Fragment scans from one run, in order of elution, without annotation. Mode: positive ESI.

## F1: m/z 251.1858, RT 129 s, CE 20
Mass:
69.0696 81.0697 89.0601 98.9844 101.0602 103.0745 115.0757 117.0909 167.0459
Height:
46 36 34 58 100 40 45 85 94

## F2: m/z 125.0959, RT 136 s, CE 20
Mass:
81.0707
Height:
100

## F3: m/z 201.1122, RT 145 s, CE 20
Mass:
95.0850
Height:
100

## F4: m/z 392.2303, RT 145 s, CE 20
Mass:
69.0699 118.0863 125.0964 187.0956 229.1439 243.1583 257.1746 258.1782 376.2603 377.2626
Height:
5 4 5 10 28 6 32 5 100 22

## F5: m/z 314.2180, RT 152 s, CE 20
Mass:
89.0600 103.0759 133.0856 147.1026 177.1131 229.1434 269.1298 270.1331 297.1901 298.1960
Height:
100 14 60 10 12 7 25 9 55 9

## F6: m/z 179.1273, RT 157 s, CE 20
Mass:
177.0905
Height:
100

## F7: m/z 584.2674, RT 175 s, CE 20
Mass:
286.1307 287.1359 291.1803 299.1386 300.1419 581.2398 582.2450 584.2645
Height:
14 2 4 100 18 2 8 33

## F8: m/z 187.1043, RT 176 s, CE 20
Mass:
67.0544 79.0543 81.0698 95.0857 105.0701 123.0804 124.0839 141.0905 151.0746 169.0851
Height:
16 18 27 75 13 100 13 6 20 9

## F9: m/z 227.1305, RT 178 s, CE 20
Mass:
95.0856 123.0817
Height:
98 100

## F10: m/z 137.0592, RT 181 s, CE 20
Mass:
109.0652
Height:
100

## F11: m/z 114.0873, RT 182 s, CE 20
Mass:
69.0700 70.0654 79.0546 96.0808
Height:
73 100 88 92

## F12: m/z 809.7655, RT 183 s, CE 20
Mass:
87.0811 89.0598 101.0606 103.0759 115.1121 133.0852 145.1228 147.1012 191.1284 517.3348
Height:
33 100 22 47 26 78 37 47 37 30

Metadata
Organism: Homo sapiens
Acquired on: Bruker Impact II QqTOF
Clinical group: compensated NAFLD-related cirrhosis
Method: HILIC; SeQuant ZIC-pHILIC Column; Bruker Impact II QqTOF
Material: serum
This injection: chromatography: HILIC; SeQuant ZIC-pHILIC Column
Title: Cirrhosis-related metabolomics study
Repository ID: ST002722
